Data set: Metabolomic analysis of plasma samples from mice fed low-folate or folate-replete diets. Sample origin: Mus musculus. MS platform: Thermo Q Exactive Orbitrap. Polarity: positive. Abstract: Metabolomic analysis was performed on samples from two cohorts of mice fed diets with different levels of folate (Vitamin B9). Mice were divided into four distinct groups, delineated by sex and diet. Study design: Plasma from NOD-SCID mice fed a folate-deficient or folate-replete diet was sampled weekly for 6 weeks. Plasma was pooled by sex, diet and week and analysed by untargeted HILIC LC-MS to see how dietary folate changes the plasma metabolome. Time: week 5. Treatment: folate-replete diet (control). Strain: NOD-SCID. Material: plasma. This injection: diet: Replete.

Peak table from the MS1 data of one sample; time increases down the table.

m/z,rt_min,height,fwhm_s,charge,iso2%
420.015,9.43,4.4e5,14,-,-
822.961,9.43,4.1e5,8,-,-
795.057,9.43,3.0e5,11,-,-
167.049,9.43,2.9e5,13,-,-
545.030,9.43,1.8e5,9,-,-
773.076,9.45,5.8e5,9,-,-
108.011,9.45,3.6e5,12,-,-
155.107,9.45,3.3e5,119,-,-
910.264,9.45,2.3e5,9,-,-
259.025,9.45,1.6e5,7,-,-
137.106,9.45,1.4e5,50,-,-
87.055,9.47,4.4e5,13,-,-
212.105,9.47,4.0e5,33,-,-
501.066,9.47,2.6e5,7,-,-
130.090,9.47,2.4e5,7,-,-
744.536,9.47,2.3e5,15,-,-
80.049,9.47,1.3e5,9,-,-
273.018,9.49,3.6e5,13,-,-
329.005,9.49,2.2e5,77,-,-
576.193,9.51,4.2e5,13,-,-
360.150,9.51,3.6e5,12,-,-
381.079,9.51,2.9e5,13,-,-
968.473,9.51,2.7e5,19,-,-
892.717,9.51,2.1e5,11,-,-
116.034,9.51,2.0e5,11,-,-
207.124,9.51,1.7e5,73,-,-
376.051,9.51,1.6e5,5,-,-
525.044,9.51,1.5e5,6,-,-
676.127,9.51,1.3e5,11,-,-
212.106,9.53,4.7e5,21,-,-
219.134,9.53,3.1e5,13,-,-
484.107,9.53,3.0e5,18,-,-
744.632,9.53,3.0e5,13,-,-
212.081,9.53,1.9e5,44,-,-
809.585,9.53,1.9e5,22,-,-
295.000,9.53,1.5e5,12,-,-
853.494,9.55,4.1e5,7,-,-
268.103,9.55,1.6e5,9,-,-
290.085,9.55,1.3e5,11,-,-
853.369,9.56,3.9e5,13,-,-
135.107,9.56,1.4e5,9,-,-
676.173,9.58,3.6e5,7,-,-
226.116,9.58,3.5e5,12,-,-
295.096,9.58,3.4e5,11,-,-
810.294,9.58,2.2e5,12,-,-
710.875,9.58,1.9e5,12,-,-
288.119,9.58,1.7e5,9,-,-
142.086,9.58,1.6e5,15,-,-
189.149,9.58,1.3e5,18,-,-
178.059,9.58,1.3e5,8,-,-
125.107,9.58,1.0e5,19,-,-
242.125,9.60,2.2e5,17,-,-
782.012,9.60,2.0e5,7,-,-
968.587,9.60,1.6e5,14,-,-
121.966,9.62,2.7e5,99,-,-
87.044,9.62,1.9e5,25,-,-
170.093,9.62,1.3e5,19,-,-
144.066,9.62,1.2e5,17,-,-
154.044,9.62,1.0e5,8,-,-
126.103,9.64,6.8e5,81,-,-
190.071,9.64,2.4e5,8,-,-
212.054,9.64,2.4e5,7,-,-
893.004,9.64,2.2e5,8,-,-
191.040,9.64,2.0e5,13,-,-
203.114,9.64,1.9e5,6,-,-
157.084,9.64,1.9e5,21,-,-
90.063,9.64,1.5e5,60,-,-
213.123,9.64,1.5e5,30,-,-
783.882,9.64,1.4e5,12,-,-
158.081,9.64,1.3e5,15,-,-
168.069,9.66,3.5e5,103,-,-
193.095,9.66,2.5e5,20,-,-
135.107,9.66,1.5e5,15,-,-
241.155,9.66,1.5e5,25,-,-
168.044,9.66,1.1e5,6,-,-
119.090,9.66,1.1e5,15,-,-
142.098,9.66,1.1e5,24,-,-
212.087,9.68,4.9e5,30,-,-
803.231,9.68,1.7e5,12,-,-
81.045,9.68,8.8e4,8,-,-
405.199,9.70,2.5e5,24,-,-
803.350,9.70,2.1e5,17,-,-
212.179,9.70,1.6e5,13,-,-
164.067,9.70,1.1e5,11,-,-
396.916,9.70,1.1e5,13,-,-
245.161,9.72,4.0e5,25,-,-
241.080,9.72,2.5e5,11,-,-
710.605,9.72,1.5e5,11,-,-
606.942,9.74,7.1e5,13,3,-
787.964,9.74,2.7e5,10,-,-
607.945,9.74,1.8e5,13,-,-
909.908,9.74,1.5e5,9,-,-
154.021,9.74,1.1e5,6,-,-
76.039,9.76,7.2e5,11,-,-
175.108,9.76,1.6e5,13,-,-
126.074,9.76,1.3e5,24,-,-
88.039,9.78,6.1e5,12,-,-
288.075,9.78,5.9e5,12,-,-
150.014,9.78,5.2e5,12,-,-
310.056,9.78,2.6e5,9,-,-
